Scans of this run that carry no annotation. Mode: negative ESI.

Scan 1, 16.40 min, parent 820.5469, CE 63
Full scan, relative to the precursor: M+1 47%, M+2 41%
168.0384; I=64
169.0398; I=4
279.2256; I=100
280.2289; I=22
281.2393; I=22
282.2437; I=6
283.2588; I=50
284.2622; I=9
305.2411; I=7
413.9529; I=4

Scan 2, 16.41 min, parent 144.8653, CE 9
116.9849; I=22
144.8666; I=100

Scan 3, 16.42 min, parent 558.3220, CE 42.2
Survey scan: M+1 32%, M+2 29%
168.0376; I=6
224.0429; I=4
224.0635; I=16
281.2420; I=14
282.2372; I=3
283.2570; I=100
284.2177; I=4
284.2610; I=21
285.2628; I=3
354.9681; I=4

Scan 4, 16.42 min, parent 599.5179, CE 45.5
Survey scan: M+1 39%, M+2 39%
130.9882; I=100
160.8370; I=40
163.1448; I=53
328.9769; I=40
330.9129; I=44
338.9683; I=43
376.9734; I=45
387.9711; I=47
406.9841; I=41
462.9704; I=82

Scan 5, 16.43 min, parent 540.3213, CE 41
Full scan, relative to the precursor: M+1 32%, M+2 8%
128.9833; I=4
151.0846; I=3
168.0351; I=6
206.9733; I=3
224.0617; I=8
255.2273; I=100
256.2297; I=23
360.9792; I=3
414.9745; I=6
462.9763; I=3

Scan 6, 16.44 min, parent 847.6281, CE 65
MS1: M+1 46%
168.0384; I=100
169.0417; I=5
305.2408; I=3
306.2457; I=3

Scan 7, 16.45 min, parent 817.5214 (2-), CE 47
168.0376; I=30
255.2270; I=28
279.2265; I=100
280.2299; I=11
281.2418; I=21
283.2574; I=17
303.2263; I=19
304.2291; I=8
305.2416; I=33
769.6106; I=9

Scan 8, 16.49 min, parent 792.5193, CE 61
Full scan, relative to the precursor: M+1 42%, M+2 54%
168.0383; I=14
224.0643; I=6
255.2263; I=51
256.2268; I=9
279.2265; I=100
280.2296; I=22
281.2413; I=31
282.2445; I=5

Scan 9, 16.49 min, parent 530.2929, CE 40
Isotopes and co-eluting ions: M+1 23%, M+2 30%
152.9902; I=3
168.0388; I=5
224.0641; I=14
242.0739; I=3
255.2275; I=100
256.2313; I=17

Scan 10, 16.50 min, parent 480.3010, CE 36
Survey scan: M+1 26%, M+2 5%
137.0145; I=4
168.0386; I=4
224.0648; I=21
248.9830; I=3
255.2274; I=100
256.2311; I=20
277.0001; I=4
290.9791; I=4
314.9796; I=5
326.9915; I=4

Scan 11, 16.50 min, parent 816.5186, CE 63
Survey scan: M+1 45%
168.0388; I=46
224.0645; I=11
255.2257; I=50
256.2296; I=6
279.2267; I=100
280.2297; I=12
281.2400; I=22
303.2261; I=24
304.2317; I=6
305.2414; I=32

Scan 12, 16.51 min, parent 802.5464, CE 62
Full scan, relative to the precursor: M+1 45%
168.0388; I=28
204.9707; I=6
255.1815; I=6
255.2280; I=75
256.2303; I=11
279.2257; I=100
280.2278; I=22
281.2436; I=54
282.2460; I=10
305.2096; I=6

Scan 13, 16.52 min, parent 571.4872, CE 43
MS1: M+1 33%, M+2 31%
116.9926; I=85
266.9782; I=54
297.2688; I=58
304.9749; I=54
316.9803; I=100
376.9709; I=58
378.9637; I=70
380.9755; I=57
387.9848; I=53
395.9805; I=62

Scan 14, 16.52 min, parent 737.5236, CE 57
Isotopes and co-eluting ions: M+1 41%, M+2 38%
168.0384; I=100
169.0420; I=9

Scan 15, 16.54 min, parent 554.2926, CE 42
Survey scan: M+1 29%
152.9906; I=9
168.0380; I=6
224.0625; I=23
269.2426; I=6
279.2263; I=100
280.2288; I=23
280.9944; I=4
281.2411; I=44
282.2423; I=10
283.2582; I=52

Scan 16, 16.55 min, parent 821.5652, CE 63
168.0376; I=100
224.0646; I=8
255.2248; I=7
279.2252; I=73
280.2292; I=39
281.2398; I=29
282.2439; I=14
283.2564; I=34
284.2627; I=13
306.2448; I=6

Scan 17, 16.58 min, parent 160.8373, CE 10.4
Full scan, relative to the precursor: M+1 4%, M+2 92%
116.8985; I=12
143.8582; I=4
143.8840; I=6
160.8380; I=100

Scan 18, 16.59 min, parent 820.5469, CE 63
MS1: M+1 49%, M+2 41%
168.0383; I=79
169.0380; I=4
224.0656; I=12
255.2273; I=7
279.2261; I=100
280.2291; I=22
281.2422; I=22
282.2455; I=8
283.2578; I=41
284.2581; I=7

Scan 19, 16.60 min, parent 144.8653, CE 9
104.9925; I=32
126.9875; I=29
144.8670; I=100

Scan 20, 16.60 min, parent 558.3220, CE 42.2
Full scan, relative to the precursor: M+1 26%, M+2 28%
152.9905; I=4
168.0390; I=5
224.0624; I=9
242.0763; I=4
281.2406; I=11
282.2479; I=3
283.2580; I=100
284.2625; I=22

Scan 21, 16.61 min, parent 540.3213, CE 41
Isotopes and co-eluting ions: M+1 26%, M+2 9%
152.9839; I=4
168.0417; I=5
224.0610; I=6
255.2256; I=100
256.2270; I=17
269.2315; I=4
322.9937; I=3
376.9780; I=3

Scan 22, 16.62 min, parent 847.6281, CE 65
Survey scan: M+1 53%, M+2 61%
168.0383; I=100
169.0411; I=6
255.2257; I=4
283.2584; I=4
305.2424; I=6

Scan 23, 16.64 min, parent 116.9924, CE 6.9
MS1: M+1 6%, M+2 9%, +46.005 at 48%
103.9171; I=8
116.9907; I=100

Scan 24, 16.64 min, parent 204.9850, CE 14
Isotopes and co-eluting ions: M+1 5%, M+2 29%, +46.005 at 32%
116.9929; I=21
125.8693; I=100
127.8660; I=26
140.9910; I=31
160.8378; I=70
164.9932; I=22
170.8632; I=29
170.8816; I=32
178.9852; I=24
204.9813; I=66

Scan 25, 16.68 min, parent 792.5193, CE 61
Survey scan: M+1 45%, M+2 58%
168.0380; I=21
224.0623; I=4
255.2260; I=62
256.2293; I=9
279.2263; I=100
280.2296; I=24
281.2408; I=30
282.2460; I=3

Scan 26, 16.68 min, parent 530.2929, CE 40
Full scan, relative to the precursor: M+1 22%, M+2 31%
168.0406; I=4
224.0614; I=9
255.2260; I=100
256.2294; I=17

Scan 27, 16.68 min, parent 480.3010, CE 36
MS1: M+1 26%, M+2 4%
168.0364; I=6
224.0644; I=14
255.2257; I=100
256.2291; I=22
274.9860; I=4
283.2588; I=4
284.2599; I=4
290.9820; I=13
318.9759; I=5
420.9626; I=4

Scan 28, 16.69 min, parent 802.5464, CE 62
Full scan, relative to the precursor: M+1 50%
168.0395; I=26
224.0630; I=6
255.2266; I=68
256.2228; I=9
266.9853; I=3
279.2265; I=100
280.2295; I=27
281.2430; I=41
282.2448; I=5
440.9604; I=3

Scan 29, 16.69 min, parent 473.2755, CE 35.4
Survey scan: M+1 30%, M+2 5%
192.9814; I=3
205.1537; I=14
254.9850; I=2
328.9768; I=5
364.9947; I=3
376.9738; I=2
414.9709; I=3
457.2432; I=7
458.2487; I=3
473.2726; I=100

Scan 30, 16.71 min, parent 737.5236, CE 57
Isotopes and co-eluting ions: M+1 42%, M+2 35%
168.0387; I=100
169.0414; I=7
687.5374; I=3

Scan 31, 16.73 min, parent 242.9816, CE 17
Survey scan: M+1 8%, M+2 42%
108.9827; I=14
128.9910; I=26
178.9886; I=48
180.9825; I=27
184.9798; I=11
202.9869; I=10
204.9842; I=34
216.9830; I=31
224.9891; I=17
242.9821; I=100

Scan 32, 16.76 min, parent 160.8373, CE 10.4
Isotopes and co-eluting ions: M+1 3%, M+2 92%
104.9895; I=15
116.9236; I=7
117.8801; I=7
125.8642; I=10
126.9251; I=21
142.9236; I=23
142.9702; I=9
142.9911; I=19
143.8414; I=7
160.8379; I=100

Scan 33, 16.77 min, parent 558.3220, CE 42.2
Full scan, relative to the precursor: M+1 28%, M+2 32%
152.9924; I=4
168.0345; I=5
224.0450; I=3
224.0642; I=17
281.2422; I=12
282.2476; I=3
283.2570; I=100
284.2606; I=26
290.9774; I=4

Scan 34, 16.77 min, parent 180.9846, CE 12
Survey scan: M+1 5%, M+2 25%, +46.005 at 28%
104.9905; I=8
116.9735; I=26
116.9925; I=100
130.9879; I=10
131.9819; I=13
132.9837; I=33
138.9028; I=12
154.9822; I=21
163.8875; I=11
180.9849; I=52

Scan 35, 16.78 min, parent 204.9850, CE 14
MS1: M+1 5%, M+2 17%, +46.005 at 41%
116.9914; I=39
125.8664; I=53
128.9908; I=62
131.0093; I=36
142.9206; I=100
154.9783; I=34
156.9875; I=46
166.9876; I=50
186.9855; I=35
204.9833; I=49

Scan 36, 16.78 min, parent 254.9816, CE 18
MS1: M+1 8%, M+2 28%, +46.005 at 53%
104.9942; I=23
140.9913; I=29
142.9865; I=21
192.9835; I=50
194.9821; I=21
204.9865; I=18
216.9843; I=41
234.9518; I=19
237.0189; I=17
254.9812; I=100

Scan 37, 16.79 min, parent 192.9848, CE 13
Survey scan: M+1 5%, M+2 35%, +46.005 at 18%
130.9889; I=8
158.8409; I=15
160.8378; I=100

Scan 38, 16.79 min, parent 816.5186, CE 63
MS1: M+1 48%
168.0383; I=48
224.0641; I=8
255.2262; I=51
256.2315; I=8
279.2262; I=100
280.2267; I=11
281.2400; I=14
283.2552; I=12
303.2228; I=20
305.2405; I=26

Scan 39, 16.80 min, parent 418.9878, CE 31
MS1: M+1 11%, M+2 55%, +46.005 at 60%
154.9886; I=48
157.0615; I=37
198.9938; I=37
228.9826; I=47
256.9804; I=37
290.9799; I=40
294.9715; I=80
309.9726; I=40
314.9795; I=51
378.9720; I=100

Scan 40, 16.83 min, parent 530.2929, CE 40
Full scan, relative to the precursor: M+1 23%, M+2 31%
152.9912; I=3
168.0383; I=9
224.0606; I=7
255.2275; I=100
256.2303; I=20

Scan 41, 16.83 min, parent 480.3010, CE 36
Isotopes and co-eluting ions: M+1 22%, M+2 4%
152.9917; I=6
168.0367; I=3
224.0625; I=6
255.1797; I=8
255.2269; I=100
256.2301; I=26

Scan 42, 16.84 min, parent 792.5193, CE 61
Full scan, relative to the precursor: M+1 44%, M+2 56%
168.0384; I=33
224.0632; I=4
255.2266; I=80
256.2299; I=11
279.2258; I=100
280.1917; I=3
280.2279; I=25
281.2410; I=30
282.2468; I=6

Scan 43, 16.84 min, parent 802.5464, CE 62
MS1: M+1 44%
168.0373; I=15
224.0629; I=5
255.1796; I=4
255.2272; I=58
256.2266; I=6
279.2268; I=100
280.2313; I=21
281.2384; I=21
282.2156; I=4
282.2440; I=6

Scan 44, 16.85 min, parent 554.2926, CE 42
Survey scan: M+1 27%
152.9883; I=6
168.0366; I=7
224.0629; I=19
242.0754; I=3
269.2415; I=3
279.2263; I=100
280.2294; I=18
281.2415; I=54
282.2466; I=14
283.2571; I=36

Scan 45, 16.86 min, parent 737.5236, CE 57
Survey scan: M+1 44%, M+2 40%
168.0384; I=100
169.0420; I=4
687.5313; I=4

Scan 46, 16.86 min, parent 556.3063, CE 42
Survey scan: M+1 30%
152.9926; I=4
168.0381; I=8
224.0635; I=20
242.0724; I=5
279.2271; I=14
280.2295; I=4
281.2418; I=48
282.2463; I=10
283.2578; I=100
284.2585; I=16

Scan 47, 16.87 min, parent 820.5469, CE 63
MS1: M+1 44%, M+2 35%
168.0386; I=63
169.0379; I=4
224.0643; I=9
279.2258; I=100
280.2310; I=33
281.2420; I=27
282.2506; I=6
283.2551; I=39
284.2586; I=9
305.2412; I=9

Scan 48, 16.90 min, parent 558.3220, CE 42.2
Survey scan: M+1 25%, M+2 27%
168.0371; I=3
224.0611; I=8
281.2432; I=10
282.2436; I=3
283.2577; I=100
284.2616; I=20

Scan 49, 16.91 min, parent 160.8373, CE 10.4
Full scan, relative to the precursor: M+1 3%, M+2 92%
117.9248; I=19
118.8987; I=3
119.0383; I=29
120.9270; I=9
123.0009; I=8
142.9145; I=13
143.8627; I=39
160.8365; I=100

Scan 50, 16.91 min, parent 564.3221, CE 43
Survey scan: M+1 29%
152.9906; I=11
168.0393; I=14
224.0628; I=26
228.0016; I=4
242.0769; I=4
279.2264; I=100
280.2309; I=25
281.2402; I=65
282.2472; I=15
283.2567; I=51

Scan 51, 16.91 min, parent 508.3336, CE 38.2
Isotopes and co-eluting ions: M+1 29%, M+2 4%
224.0606; I=10
281.2405; I=4
283.2015; I=3
283.2569; I=100
284.2580; I=17

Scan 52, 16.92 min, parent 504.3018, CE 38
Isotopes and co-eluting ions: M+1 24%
152.9920; I=7
168.0399; I=9
224.0645; I=26
242.0686; I=5
279.2254; I=100
280.1902; I=5
280.2279; I=16
281.2428; I=65
282.2444; I=11
283.2576; I=50

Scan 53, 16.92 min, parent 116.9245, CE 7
100.9217; I=25
101.9207; I=2
116.9243; I=100

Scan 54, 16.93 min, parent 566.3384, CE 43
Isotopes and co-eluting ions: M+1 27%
152.9904; I=4
168.0379; I=8
224.0640; I=14
281.2419; I=53
282.2446; I=12
283.2572; I=100
284.2613; I=20

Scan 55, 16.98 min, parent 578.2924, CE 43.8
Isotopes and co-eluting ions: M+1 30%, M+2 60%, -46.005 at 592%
152.9919; I=10
168.0390; I=24
169.0382; I=10
224.0607; I=30
242.0706; I=14
303.2267; I=100
304.2245; I=26
305.2407; I=93
306.2450; I=25
307.2610; I=9

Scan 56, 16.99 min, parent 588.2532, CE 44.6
152.9946; I=21
168.0390; I=46
169.0421; I=20
224.0651; I=51
242.0739; I=19
255.2234; I=38
303.2252; I=100
304.2341; I=38
305.2364; I=92
306.2460; I=21

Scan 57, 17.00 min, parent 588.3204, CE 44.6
137.0135; I=15
152.9939; I=21
168.0368; I=26
224.0615; I=33
242.0703; I=15
255.2251; I=48
303.2234; I=64
304.2301; I=22
305.2430; I=100
306.2466; I=28

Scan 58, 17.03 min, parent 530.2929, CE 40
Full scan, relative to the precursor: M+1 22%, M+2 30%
152.9871; I=5
224.0643; I=10
242.0778; I=3
255.2265; I=100
256.2308; I=20

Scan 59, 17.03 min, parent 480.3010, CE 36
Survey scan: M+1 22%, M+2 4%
124.1417; I=3
168.0350; I=3
224.0649; I=18
255.2272; I=100
256.2278; I=25

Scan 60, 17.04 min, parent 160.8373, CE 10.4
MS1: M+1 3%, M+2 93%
100.9171; I=10
115.9161; I=8
116.9920; I=14
117.9172; I=9
118.0232; I=13
136.9273; I=17
143.8648; I=15
160.8368; I=100

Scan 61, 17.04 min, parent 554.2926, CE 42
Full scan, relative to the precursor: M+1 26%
152.9922; I=8
168.0390; I=10
224.0626; I=14
279.2263; I=100
280.2285; I=18
281.2419; I=52
282.2207; I=3
282.2445; I=7
283.2585; I=22

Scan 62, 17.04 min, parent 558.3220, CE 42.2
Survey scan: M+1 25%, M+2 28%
168.0398; I=7
224.0628; I=12
242.0719; I=5
281.2384; I=15
282.2424; I=4
283.2566; I=100
284.2606; I=23

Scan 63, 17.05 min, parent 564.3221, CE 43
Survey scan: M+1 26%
152.9931; I=4
168.0382; I=3
224.0644; I=12
279.2263; I=100
280.2302; I=26
281.2427; I=49
282.2236; I=7
282.2446; I=11
283.2556; I=16

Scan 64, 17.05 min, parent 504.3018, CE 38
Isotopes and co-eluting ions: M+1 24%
152.9875; I=8
168.0354; I=19
224.0651; I=30
279.2255; I=100
280.1850; I=6
280.2302; I=36
281.2432; I=79
282.2284; I=7
282.2496; I=10
283.2584; I=27

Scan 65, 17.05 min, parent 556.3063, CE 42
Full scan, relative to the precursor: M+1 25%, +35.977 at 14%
152.9926; I=4
168.0367; I=5
224.0649; I=19
279.2255; I=27
280.2305; I=6
281.2426; I=74
282.2468; I=22
283.2577; I=100
284.2393; I=5
284.2617; I=23

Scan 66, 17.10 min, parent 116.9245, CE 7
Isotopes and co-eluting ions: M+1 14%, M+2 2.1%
100.9236; I=42
101.9130; I=9
116.9253; I=100

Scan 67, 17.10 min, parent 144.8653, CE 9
100.9942; I=100
101.6704; I=11
102.0263; I=58

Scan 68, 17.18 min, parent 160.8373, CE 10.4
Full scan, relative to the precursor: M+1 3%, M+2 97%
101.9130; I=22
116.9136; I=15
127.8664; I=6
143.8502; I=10
160.8389; I=100

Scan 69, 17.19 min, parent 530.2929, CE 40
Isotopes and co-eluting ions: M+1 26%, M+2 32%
224.0642; I=13
255.1793; I=5
255.2271; I=100
256.2305; I=25

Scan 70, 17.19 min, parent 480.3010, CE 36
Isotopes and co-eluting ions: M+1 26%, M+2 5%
152.9921; I=6
162.8354; I=4
168.0320; I=3
181.9511; I=4
224.0643; I=10
255.1868; I=9
255.2271; I=100
256.2293; I=25

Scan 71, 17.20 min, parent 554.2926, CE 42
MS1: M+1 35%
142.9915; I=6
171.0031; I=4
224.0642; I=18
279.2262; I=100
280.2303; I=21
281.1932; I=5
281.2414; I=45
282.2463; I=7
283.2586; I=18
364.9701; I=5

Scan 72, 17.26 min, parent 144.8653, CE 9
100.9544; I=14
128.2091; I=6
144.8663; I=100

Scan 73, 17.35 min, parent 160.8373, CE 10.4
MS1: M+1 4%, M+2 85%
116.9242; I=20
118.0269; I=14
124.9653; I=17
129.8561; I=7
144.8625; I=3
160.8381; I=100

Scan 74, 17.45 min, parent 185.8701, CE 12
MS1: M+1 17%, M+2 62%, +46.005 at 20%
106.9866; I=41
124.9756; I=32
140.9319; I=30
141.8649; I=100
142.9454; I=22
143.8571; I=56
144.9195; I=19
149.8908; I=22
150.9757; I=34
171.8518; I=19

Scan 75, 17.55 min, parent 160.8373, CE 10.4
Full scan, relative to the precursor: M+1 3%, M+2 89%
104.9405; I=1
118.0261; I=10
118.0389; I=2
118.8985; I=4
118.9183; I=5
119.0278; I=10
119.0426; I=4
143.8645; I=12
160.8367; I=100

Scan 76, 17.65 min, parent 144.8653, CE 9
100.9527; I=69
102.0262; I=14
103.9098; I=22
104.9619; I=10
144.8669; I=100

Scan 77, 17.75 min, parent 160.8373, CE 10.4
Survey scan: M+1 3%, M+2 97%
116.8983; I=7
118.8950; I=13
118.9632; I=22
160.8349; I=100

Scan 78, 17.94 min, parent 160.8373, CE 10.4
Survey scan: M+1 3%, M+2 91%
116.9127; I=20
118.0296; I=12
120.9193; I=9
132.9521; I=2
160.8347; I=100

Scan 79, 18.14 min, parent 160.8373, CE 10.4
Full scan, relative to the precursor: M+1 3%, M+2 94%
120.0358; I=6
143.8626; I=13
160.8383; I=100

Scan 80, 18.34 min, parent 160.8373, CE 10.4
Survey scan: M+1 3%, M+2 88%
117.9021; I=12
118.0117; I=9
119.0011; I=20
127.8623; I=12
160.8359; I=100

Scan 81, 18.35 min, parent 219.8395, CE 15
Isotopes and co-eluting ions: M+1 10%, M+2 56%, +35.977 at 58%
138.9390; I=46
140.9549; I=26
156.9367; I=23
166.8602; I=100
174.9172; I=45
184.8668; I=21
185.8724; I=25
201.8285; I=90
203.8258; I=99
219.8418; I=26

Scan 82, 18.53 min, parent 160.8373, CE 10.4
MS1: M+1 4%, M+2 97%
110.9013; I=26
116.8959; I=25
116.9206; I=32
118.0269; I=21
118.9062; I=3
160.8354; I=100

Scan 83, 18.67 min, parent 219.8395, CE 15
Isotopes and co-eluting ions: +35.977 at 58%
138.9411; I=27
140.9583; I=23
156.9029; I=18
166.8621; I=88
168.8569; I=30
174.9180; I=28
184.8717; I=32
201.8272; I=67
203.7926; I=28
203.8279; I=100

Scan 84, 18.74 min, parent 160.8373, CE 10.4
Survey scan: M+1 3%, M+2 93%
118.9042; I=2
118.9863; I=13
160.8387; I=100

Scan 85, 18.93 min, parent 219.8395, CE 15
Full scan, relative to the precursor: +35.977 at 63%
138.9408; I=14
140.9576; I=28
166.8623; I=63
168.8617; I=20
184.8558; I=13
184.9457; I=20
185.8714; I=17
201.8295; I=100
203.8271; I=76
219.8408; I=18

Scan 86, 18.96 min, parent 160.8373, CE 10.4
118.8988; I=56
118.9213; I=43
142.8634; I=5
142.9748; I=12
143.8544; I=9
160.8354; I=100

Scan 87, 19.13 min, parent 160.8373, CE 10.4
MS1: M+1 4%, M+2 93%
118.0159; I=16
120.9308; I=11
160.8365; I=100

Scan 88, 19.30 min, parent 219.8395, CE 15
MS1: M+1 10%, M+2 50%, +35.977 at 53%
138.9373; I=22
156.9513; I=14
166.8627; I=69
168.8578; I=20
174.9167; I=37
185.8700; I=16
201.8293; I=100
202.8320; I=18
203.8264; I=84
219.8394; I=21

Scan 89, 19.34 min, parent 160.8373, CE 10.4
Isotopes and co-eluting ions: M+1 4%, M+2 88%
114.8969; I=13
160.8376; I=100

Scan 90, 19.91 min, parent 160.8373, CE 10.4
118.9897; I=5
160.8402; I=100

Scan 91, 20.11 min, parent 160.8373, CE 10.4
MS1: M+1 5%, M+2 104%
116.9060; I=12
116.9211; I=17
118.0213; I=6
142.9910; I=4
160.8392; I=100

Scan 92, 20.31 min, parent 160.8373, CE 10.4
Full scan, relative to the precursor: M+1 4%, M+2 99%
116.9249; I=9
118.0301; I=10
125.8473; I=25
139.0547; I=3
160.8367; I=100

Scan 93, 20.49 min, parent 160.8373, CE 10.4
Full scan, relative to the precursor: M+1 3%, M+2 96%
100.9208; I=8
116.9187; I=23
160.8376; I=100

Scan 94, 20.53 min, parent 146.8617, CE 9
104.9550; I=79
146.8631; I=100

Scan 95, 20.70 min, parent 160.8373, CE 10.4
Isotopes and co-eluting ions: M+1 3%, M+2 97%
114.9005; I=10
116.9146; I=33
120.9347; I=22
160.8382; I=100

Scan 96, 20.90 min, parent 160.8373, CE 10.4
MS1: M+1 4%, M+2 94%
116.9256; I=25
127.8584; I=14
160.8358; I=100

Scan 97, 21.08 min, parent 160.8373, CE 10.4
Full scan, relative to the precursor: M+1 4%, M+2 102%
117.0642; I=11
120.9155; I=8
120.9360; I=4
125.8622; I=7
145.8751; I=7
160.8352; I=100

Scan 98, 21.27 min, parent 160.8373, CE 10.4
116.9211; I=29
119.0174; I=54
160.8387; I=100

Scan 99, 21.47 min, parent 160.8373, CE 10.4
116.8985; I=4
118.9099; I=12
143.8626; I=15
160.8355; I=100

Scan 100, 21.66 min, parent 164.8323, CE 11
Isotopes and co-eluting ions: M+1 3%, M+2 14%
116.9664; I=49
120.9218; I=17
120.9348; I=100
122.9301; I=12
164.8294; I=78

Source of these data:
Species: Homo sapiens
Acquired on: Agilent 6550 QTOF
Sample: method: RPLC negative mode; material: follicular fluid; fertility status: Control; sample source: Follicular fluid
Data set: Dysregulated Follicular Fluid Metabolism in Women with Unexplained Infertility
